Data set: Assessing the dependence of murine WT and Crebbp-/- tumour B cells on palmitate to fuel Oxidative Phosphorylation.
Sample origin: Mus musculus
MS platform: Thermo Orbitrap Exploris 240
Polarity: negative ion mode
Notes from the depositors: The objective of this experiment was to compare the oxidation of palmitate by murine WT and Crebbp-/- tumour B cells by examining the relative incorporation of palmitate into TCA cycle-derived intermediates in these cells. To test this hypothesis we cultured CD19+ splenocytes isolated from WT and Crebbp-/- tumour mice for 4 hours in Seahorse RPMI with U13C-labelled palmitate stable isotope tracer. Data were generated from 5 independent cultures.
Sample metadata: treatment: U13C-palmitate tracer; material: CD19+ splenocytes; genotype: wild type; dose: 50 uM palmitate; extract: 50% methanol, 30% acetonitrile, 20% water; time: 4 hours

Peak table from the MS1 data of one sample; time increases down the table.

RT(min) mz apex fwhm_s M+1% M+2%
0.20 166.049 4.0e4 6 - -
0.27 165.058 1.0e5 5 - -
0.33 106.041 1.1e5 5 - -
0.33 165.058 1.0e5 9 - -
0.33 79.957 8.0e4 14 - -
0.47 165.058 9.6e4 4 - -
0.58 232.925 6.4e4 7 - -
0.63 79.957 7.9e4 20 - -
0.63 166.050 5.5e4 36 - -
0.66 194.906 1.6e5 17 - -
0.66 166.050 5.3e4 27 - -
0.69 116.929 2.1e5 19 - -
0.74 143.916 4.3e4 6 - -
0.76 166.059 5.1e4 33 - -
0.85 106.041 2.7e5 7 - -
0.85 83.025 8.5e4 8 - -
0.85 92.025 4.1e4 25 - -
0.92 116.035 3.4e4 33 - -
0.93 165.058 1.0e5 6 - -
0.95 166.051 5.2e4 9 - -
0.98 79.957 8.6e4 19 - -
1.00 76.988 6.9e4 8 - -
1.01 165.058 9.2e4 5 - -
1.04 287.993 3.2e4 18 - -
1.06 79.957 8.2e4 12 - -
1.08 166.061 3.6e4 19 - -
1.09 106.041 1.6e5 4 - -
1.11 166.051 4.7e4 6 - -
1.16 98.395 1.2e5 3 - -
1.17 771.519 5.8e5 15 - -
1.17 793.503 3.5e5 14 - -
1.17 769.503 2.9e5 16 56 -
1.17 817.503 2.7e5 14 53 -
1.17 819.520 2.6e5 14 61 -
1.17 821.535 2.1e5 17 - -
1.17 823.551 1.7e5 11 - -
1.17 843.519 8.9e4 6 57 -
1.17 856.510 7.0e4 7 - -
1.17 781.632 4.9e4 5 - -
1.17 798.536 4.7e4 4 - -
